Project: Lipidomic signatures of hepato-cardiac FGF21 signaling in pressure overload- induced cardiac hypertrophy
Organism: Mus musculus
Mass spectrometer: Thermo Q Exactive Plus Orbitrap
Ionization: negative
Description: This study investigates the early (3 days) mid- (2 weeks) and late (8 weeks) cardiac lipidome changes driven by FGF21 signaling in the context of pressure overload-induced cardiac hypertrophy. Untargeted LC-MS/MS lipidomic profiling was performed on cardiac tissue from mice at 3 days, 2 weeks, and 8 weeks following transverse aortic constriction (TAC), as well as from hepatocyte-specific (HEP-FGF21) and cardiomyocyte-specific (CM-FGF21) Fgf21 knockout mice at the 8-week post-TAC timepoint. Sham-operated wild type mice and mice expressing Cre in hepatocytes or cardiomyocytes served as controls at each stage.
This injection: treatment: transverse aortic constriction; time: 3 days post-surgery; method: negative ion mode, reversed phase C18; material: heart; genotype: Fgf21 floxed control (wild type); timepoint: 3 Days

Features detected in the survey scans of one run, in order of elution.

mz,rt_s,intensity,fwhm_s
173.081,875,6.7e4,7
174.827,875,6.6e4,4
326.188,875,6.5e4,15
341.858,877,3.4e5,6
1054.787,877,2.8e5,5
340.941,877,2.8e5,7
1035.766,877,2.7e5,5
342.856,877,2.6e5,6
153.867,877,2.4e5,7
155.864,877,1.6e5,6
340.860,877,1.5e5,6
167.833,877,1.3e5,6
287.904,877,1.1e5,8
307.905,877,1.1e5,9
216.846,877,9.7e4,9
183.855,877,7.7e4,9
229.861,877,7.5e4,14
277.875,878,3.3e5,10
216.880,878,3.0e5,9
171.884,878,2.2e5,12
219.875,878,1.9e5,11
221.829,878,1.7e5,10
220.832,878,1.5e5,9
283.782,878,1.2e5,15
209.822,878,1.1e5,9
239.060,878,1.0e5,3
218.875,878,8.7e4,8
379.269,878,6.6e4,7
159.065,878,6.3e4,27
314.866,879,9.5e4,25
223.028,879,8.2e4,3
173.881,879,7.2e4,8
786.640,879,1.0e5,5
341.885,879,8.2e4,26
399.887,879,6.4e4,21
212.997,880,7.5e4,8
795.480,882,9.9e4,4
763.605,883,1.7e5,3
201.940,884,1.9e5,116
887.724,884,2.3e5,7
890.687,884,2.0e5,9
1004.771,884,6.8e4,5
916.703,886,2.6e5,8
779.600,886,2.9e5,7
682.637,886,2.4e5,4
796.614,886,7.3e4,3
652.626,887,1.9e5,4
698.614,887,1.4e5,4
720.653,888,2.4e5,4
206.942,888,1.1e5,81
1467.934,889,1.4e5,6
726.663,889,6.8e4,6
1013.779,890,1.1e5,7
762.624,891,3.2e5,4
648.623,891,1.8e5,3
806.619,891,1.8e5,4
648.634,891,1.6e5,3
192.989,891,1.2e5,15
551.033,891,8.7e4,8
451.003,891,8.3e4,14
1038.789,891,8.1e4,11
445.032,891,6.9e4,17
212.997,891,6.6e4,8
748.587,891,1.9e5,4
678.641,891,1.5e5,3
649.636,891,1.3e5,3
1028.770,891,1.2e5,5
245.004,891,7.0e4,14
747.631,891,6.9e4,6
481.030,891,6.6e4,42
491.034,891,6.5e4,4
1012.774,892,1.9e5,8
473.283,892,1.6e5,10
581.527,892,1.4e5,10
746.472,892,1.2e5,4
218.988,892,9.2e4,12
610.562,892,7.9e4,8
985.749,892,1.3e5,4
792.631,892,1.0e5,4
682.637,893,1.6e5,4
1367.902,893,8.2e4,4
481.333,893,7.9e4,9
742.640,894,1.2e5,3
720.653,895,2.5e5,3
817.652,896,1.8e5,3
609.558,896,1.4e5,10
698.614,896,8.0e4,3
192.989,896,6.9e4,4
1011.766,898,1.1e5,9
1037.782,898,9.0e4,6
784.488,898,8.3e4,5
234.820,898,9.4e4,10
1056.802,899,2.0e5,5
1393.919,899,1.2e5,7
793.615,900,2.5e5,2
759.480,900,1.5e5,4
1467.932,901,8.7e4,4
722.472,902,1.7e5,5
201.858,902,1.1e5,3
734.472,903,1.6e5,6
1259.349,905,1.0e5,2
880.463,906,6.6e4,8
1433.950,907,9.5e4,5
779.582,908,1.5e5,3
892.741,908,6.9e4,3
222.884,908,3.0e5,3
1369.919,909,6.5e4,5
772.487,910,3.0e5,6
1457.950,910,6.7e4,6
879.459,911,1.3e5,9
918.757,911,7.9e4,3
1483.965,912,2.0e5,5
201.858,912,7.8e4,6
200.858,913,3.1e5,7
258.901,913,8.3e4,7
218.988,913,7.3e4,7
226.994,913,7.2e4,8
1040.806,913,7.2e4,4
710.472,914,3.1e5,5
1013.780,915,1.2e5,5
1476.925,916,1.9e5,5
1469.946,916,3.4e5,7
1432.940,916,9.1e4,3
362.122,916,6.9e4,4
1014.783,917,7.8e4,5
1419.926,917,7.2e4,2
1476.423,917,1.4e5,4
232.962,919,3.1e5,9
1155.829,919,1.8e5,3
695.466,919,9.3e4,9
1180.836,920,1.2e5,2
619.021,920,6.7e4,7
722.667,921,3.0e5,4
222.884,922,2.8e5,7
1409.950,922,1.4e5,6
1211.349,923,9.7e4,4
1235.854,923,8.8e4,3
233.004,925,6.4e4,12
234.820,927,6.4e4,9
1461.981,928,2.6e5,6
258.901,928,1.6e5,6
201.858,928,1.3e5,7
259.001,928,9.6e4,9
273.017,928,6.2e4,9
387.027,928,7.0e4,7
1485.981,929,9.5e4,5
212.910,929,9.3e4,7
218.988,929,9.1e4,9
473.283,930,1.3e5,16
180.988,930,6.9e4,10
481.333,930,8.7e4,17
610.562,930,6.3e4,31
724.684,931,9.4e4,3
711.480,932,1.9e5,6
1455.966,932,3.2e5,6
1212.863,932,8.8e4,4
1481.984,933,1.6e5,6
1200.356,933,1.0e5,4
1478.440,933,9.3e4,6
517.031,933,6.4e4,3
920.772,934,1.2e5,3
946.788,936,2.4e5,3
846.757,937,1.0e5,6
833.475,937,1.2e5,6
749.495,938,2.4e5,7
1201.365,939,7.3e4,4
1411.966,940,1.4e5,7
1187.855,940,6.7e4,6
200.119,940,7.0e4,95
762.503,941,1.3e5,6
1437.982,942,2.9e5,7
1198.880,942,2.5e5,7
1224.895,943,1.5e5,6
862.685,943,1.3e5,4
186.103,946,3.0e5,152
351.009,946,6.2e4,30
258.901,947,1.8e5,4
1407.971,947,1.6e5,6
355.020,947,1.1e5,10
1373.950,947,1.1e5,5
218.988,947,9.9e4,9
373.011,947,9.0e4,25
198.864,947,7.7e4,3
1433.986,947,1.2e5,6
1242.905,947,8.5e4,7
1457.985,950,3.1e5,5
353.005,950,6.7e4,8
712.488,950,1.5e5,7
473.283,950,9.6e4,8
1243.908,951,7.4e4,8
1484.001,953,1.9e5,10
740.009,954,6.9e4,11
1461.005,957,7.4e4,18
1413.983,957,1.1e5,8
948.804,959,1.3e5,3
1100.828,959,2.2e5,8
1439.998,959,2.2e5,8
751.511,959,1.4e5,6
763.511,960,7.5e4,5
974.820,961,2.0e5,3
724.488,961,1.6e5,4
180.859,961,1.0e5,5
732.504,961,1.0e5,4
1202.879,961,9.3e4,3
723.481,961,7.6e4,7
216.853,961,7.4e4,6
750.503,961,6.6e4,6
1215.885,961,6.2e4,5
194.905,961,1.3e5,4
198.864,961,8.2e4,8
219.832,961,8.0e4,5
153.867,961,8.0e4,6
161.912,961,7.5e4,5
737.496,961,7.5e4,5
258.901,962,2.0e5,6
201.858,962,1.7e5,6
163.839,962,8.3e4,5
165.836,962,7.7e4,4
1226.911,963,2.0e5,7
1409.987,963,1.1e5,7
243.953,963,1.0e5,5
243.899,963,7.9e4,5
190.858,963,7.3e4,3
155.864,963,6.6e4,6
218.988,963,9.6e4,18
1375.965,963,8.9e4,6
1492.029,963,6.5e4,7
1437.006,966,1.1e5,9
1436.002,967,1.2e5,10
726.504,969,2.0e5,5
739.512,970,2.2e5,4
1486.017,970,1.8e5,6
713.496,970,1.7e5,5
988.836,972,8.7e4,4
265.148,974,7.0e4,31
1442.013,975,1.4e5,8
177.859,976,1.1e5,11
1415.998,976,6.8e4,10
162.841,978,2.0e5,7
713.496,978,1.6e5,6
738.504,978,1.5e5,5
199.850,978,1.4e5,5
159.978,978,1.4e5,49
162.892,978,1.1e5,10
340.860,978,8.9e4,10
183.897,978,8.6e4,7
173.044,978,8.5e4,9
752.518,978,8.3e4,7
160.892,978,7.4e4,9
177.902,978,7.0e4,8
198.864,979,3.4e5,7
174.955,979,3.2e5,61
168.835,979,3.2e5,7
172.829,979,2.5e5,7
259.901,979,2.3e5,7
244.897,979,2.3e5,6
191.858,979,2.3e5,7
164.838,979,1.8e5,7
171.884,979,1.8e5,6
218.875,979,1.8e5,6
219.875,979,1.8e5,6
242.176,979,1.7e5,9
202.856,979,1.6e5,8
341.858,979,1.5e5,9
194.853,979,1.4e5,7
218.877,979,1.3e5,6
197.851,979,1.3e5,5
220.873,979,1.3e5,7
174.828,979,1.2e5,6
193.853,979,1.1e5,5
191.856,979,1.1e5,7
256.907,979,1.0e5,8
236.817,979,1.0e5,9
195.854,979,9.5e4,7
240.871,979,8.3e4,9
275.166,979,7.9e4,4
747.481,979,7.8e4,7
164.888,979,7.8e4,8
164.837,979,7.7e4,7
182.861,979,7.6e4,11
173.868,979,7.5e4,5
247.892,979,6.9e4,5
238.870,979,6.2e4,7
172.831,979,1.1e5,7
723.481,979,1.0e5,8
173.881,979,7.6e4,5
199.850,980,1.3e5,4
234.820,981,3.2e5,9
194.905,981,1.7e5,10
178.858,981,1.2e5,11
261.914,981,9.5e4,9
196.901,981,9.3e4,8
174.860,981,8.1e4,33
976.836,982,3.4e5,4
714.504,982,1.5e5,4
1179.887,982,7.3e4,5
723.498,982,6.8e4,115
179.859,982,6.7e4,12
1166.879,982,6.4e4,7
180.859,982,1.6e5,30
216.853,982,7.0e4,13
1426.984,983,1.3e5,9
1128.859,983,7.4e4,12
1002.852,984,1.5e5,3
273.017,986,8.1e4,148
155.864,987,2.0e5,42
1483.047,988,1.3e5,10
1418.013,991,9.6e4,8
990.851,992,1.9e5,3
902.820,993,9.8e4,4
236.817,995,1.7e5,20
224.881,995,1.7e5,3
232.825,995,7.8e4,17
423.008,995,6.8e4,82
202.939,996,2.7e5,25
174.826,996,1.1e5,14
331.829,996,1.0e5,7
714.503,996,8.9e4,4
383.016,996,7.4e4,61
701.495,996,6.7e4,4
159.893,996,6.5e4,25
329.902,996,6.3e4,6
218.877,997,3.4e5,13
342.856,997,2.8e5,7
173.868,997,2.7e5,4
341.858,997,2.6e5,6
293.176,997,2.6e5,20
242.176,997,2.5e5,6
197.962,997,2.4e5,6
162.841,997,2.4e5,7
192.928,997,2.0e5,13
187.097,997,1.9e5,6
164.838,997,1.8e5,13
201.112,997,1.6e5,6
275.166,997,1.6e5,4
175.865,997,1.6e5,4
261.914,997,1.5e5,7
340.860,997,1.5e5,7
173.081,997,1.4e5,8
159.065,997,1.2e5,8
723.480,997,1.2e5,4
245.103,997,1.0e5,11
241.010,997,9.8e4,134
229.108,997,9.7e4,7
343.853,997,9.6e4,11
164.888,997,8.2e4,12
194.923,997,8.0e4,16
180.972,997,8.0e4,4
727.511,997,7.8e4,4
259.119,997,7.7e4,6
156.894,997,7.6e4,19
185.894,997,7.3e4,7
240.871,997,7.2e4,8
176.825,997,6.8e4,14
152.996,997,6.3e4,19
257.103,997,6.3e4,18
397.890,997,6.2e4,6
172.831,998,2.3e5,14
174.828,998,2.3e5,8
183.897,998,1.8e5,6
173.044,998,1.2e5,5
183.926,998,1.1e5,15
332.827,998,9.9e4,7
169.830,998,9.6e4,6
164.837,998,8.8e4,6
156.897,998,8.5e4,13
166.834,998,8.4e4,8
273.135,998,7.4e4,8
358.996,998,7.0e4,103
725.997,998,6.8e4,5
305.023,998,6.5e4,33
189.007,998,6.4e4,16
157.049,998,6.2e4,38
191.856,999,2.0e5,13
200.939,999,1.4e5,18
699.498,999,7.7e4,23
162.913,999,7.4e4,13
200.887,999,7.0e4,11
202.862,999,6.3e4,16
156.980,999,2.1e5,152
160.973,999,1.3e5,65
235.820,999,1.0e5,20
487.021,999,8.4e4,116
673.483,1001,1.2e5,143
1433.032,1002,1.1e5,7
157.900,1002,1.1e5,44
199.864,1002,6.6e4,38
212.997,1002,6.4e4,18
217.900,1003,2.4e5,25
1004.867,1003,2.2e5,4
215.845,1003,1.6e5,54
260.899,1003,9.0e4,16
222.840,1004,1.0e5,24
1458.042,1005,8.4e4,9
338.946,1005,7.3e4,13
287.847,1006,1.0e5,11
289.844,1006,7.2e4,10
419.033,1006,6.7e4,57
326.889,1006,6.4e4,31
469.030,1007,7.5e4,118
